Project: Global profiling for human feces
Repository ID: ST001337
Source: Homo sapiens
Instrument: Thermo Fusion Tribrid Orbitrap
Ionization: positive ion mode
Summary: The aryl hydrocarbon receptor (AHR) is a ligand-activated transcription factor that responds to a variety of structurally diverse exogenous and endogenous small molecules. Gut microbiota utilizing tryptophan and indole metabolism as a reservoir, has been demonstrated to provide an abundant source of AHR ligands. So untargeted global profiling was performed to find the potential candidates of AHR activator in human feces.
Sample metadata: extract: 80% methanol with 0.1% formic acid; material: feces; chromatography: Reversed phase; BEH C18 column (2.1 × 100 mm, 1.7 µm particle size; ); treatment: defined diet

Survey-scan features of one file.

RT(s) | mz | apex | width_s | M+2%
254 | 337.2122 | 9.9e4 | 5 | -
254 | 201.1598 | 7.5e4 | 134 | -
254 | 362.1234 | 7.4e4 | 9 | -
254 | 320.1128 | 7.3e4 | 5 | -
255 | 266.1625 | 1.2e6 | 6 | -
255 | 225.1234 | 8.9e5 | 6 | -
255 | 194.0925 | 6.9e5 | 5 | -
255 | 229.0642 | 3.5e5 | 5 | -
255 | 247.1078 | 2.8e5 | 7 | -
255 | 123.0919 | 1.6e5 | 26 | -
255 | 227.1278 | 1.3e5 | 7 | -
255 | 250.1438 | 1.1e5 | 6 | -
255 | 208.1333 | 7.7e4 | 7 | -
255 | 90.0087 | 7.5e4 | 23 | -
257 | 307.0813 | 1.3e6 | 5 | -
257 | 347.1238 | 3.0e5 | 8 | -
257 | 232.0969 | 2.9e5 | 7 | -
257 | 149.0235 | 2.6e5 | 16 | -
257 | 248.1857 | 1.1e5 | 5 | -
257 | 184.1123 | 9.9e4 | 6 | -
257 | 232.1333 | 9.6e4 | 10 | -
257 | 312.1441 | 9.1e4 | 12 | -
257 | 253.1072 | 7.9e4 | 21 | -
257 | 202.0864 | 7.6e4 | 11 | -
258 | 253.1548 | 2.8e5 | 9 | -
258 | 269.1497 | 2.6e5 | 11 | -
258 | 264.1344 | 1.8e5 | 12 | -
258 | 276.1806 | 1.5e5 | 5 | -
258 | 143.1181 | 1.1e5 | 8 | -
258 | 354.1336 | 8.9e4 | 5 | -
258 | 303.0865 | 8.0e4 | 5 | -
258 | 83.0858 | 7.0e4 | 8 | -
259 | 233.1285 | 1.1e5 | 18 | -
260 | 151.0756 | 4.3e5 | 8 | -
260 | 239.1027 | 3.4e5 | 13 | -
260 | 327.0865 | 2.9e5 | 5 | -
260 | 222.0762 | 2.5e5 | 11 | -
260 | 323.1603 | 2.5e5 | 19 | -
260 | 249.0758 | 1.2e5 | 30 | -
260 | 244.0969 | 8.7e4 | 13 | -
260 | 322.2126 | 7.8e4 | 12 | -
260 | 350.1235 | 7.2e4 | 13 | -
260 | 318.2025 | 7.2e4 | 8 | -
261 | 265.1549 | 7.1e5 | 7 | -
261 | 168.0810 | 4.3e5 | 5 | -
261 | 286.1439 | 1.9e5 | 8 | -
261 | 306.1912 | 1.8e5 | 7 | -
261 | 154.0654 | 1.8e5 | 5 | -
261 | 243.1704 | 1.4e5 | 8 | -
261 | 301.1183 | 1.3e5 | 28 | -
261 | 283.1655 | 1.1e5 | 34 | -
261 | 361.1761 | 9.7e4 | 6 | -
261 | 267.1705 | 7.0e4 | 9 | -
262 | 188.0708 | 9.1e5 | 6 | -
262 | 130.0654 | 4.5e5 | 7 | -
262 | 143.0731 | 2.9e5 | 5 | -
262 | 183.0918 | 1.8e5 | 10 | -
262 | 185.1075 | 1.6e5 | 5 | -
262 | 225.0870 | 1.4e5 | 6 | -
262 | 170.0966 | 1.2e5 | 18 | -
262 | 253.0708 | 9.5e4 | 7 | -
262 | 401.2874 | 8.4e4 | 5 | -
262 | 241.1072 | 8.3e4 | 59 | -
262 | 132.0657 | 8.0e4 | 231 | -
264 | 244.1181 | 4.2e5 | 8 | -
264 | 359.2289 | 3.1e5 | 7 | -
264 | 231.1703 | 1.5e5 | 6 | -
264 | 361.1395 | 1.1e5 | 8 | -
264 | 408.2131 | 8.9e4 | 5 | -
265 | 217.0972 | 7.5e5 | 7 | -
265 | 144.0810 | 6.1e5 | 9 | -
265 | 188.1071 | 6.0e5 | 8 | -
265 | 241.1547 | 2.5e5 | 7 | -
265 | 169.0860 | 1.6e5 | 55 | -
265 | 335.1125 | 1.2e5 | 11 | -
265 | 213.1598 | 8.9e4 | 12 | -
266 | 167.0816 | 6.7e5 | 6 | -
266 | 311.1714 | 2.1e5 | 5 | -
266 | 121.0762 | 1.9e5 | 5 | -
266 | 313.1182 | 1.8e5 | 6 | -
266 | 193.1700 | 1.6e5 | 8 | -
266 | 323.0762 | 1.2e5 | 5 | -
266 | 341.1708 | 1.2e5 | 14 | -
266 | 363.1552 | 1.1e5 | 10 | -
266 | 300.1446 | 8.0e4 | 8 | -
266 | 163.1119 | 7.1e4 | 10 | -
266 | 134.0813 | 6.9e4 | 9 | -
266 | 186.1489 | 6.9e4 | 9 | -
267 | 266.1750 | 3.7e5 | 6 | -
267 | 209.1172 | 3.5e5 | 10 | -
267 | 188.1282 | 3.0e5 | 7 | -
267 | 167.1068 | 2.7e5 | 10 | -
267 | 263.1027 | 2.5e5 | 12 | -
267 | 319.1289 | 1.6e5 | 13 | -
267 | 310.2125 | 1.3e5 | 7 | -
267 | 265.1183 | 7.7e4 | 12 | -
267 | 116.1072 | 7.5e4 | 21 | -
267 | 438.1983 | 7.5e4 | 5 | -
267 | 151.0616 | 7.4e4 | 30 | -
268 | 263.1391 | 7.0e5 | 21 | -
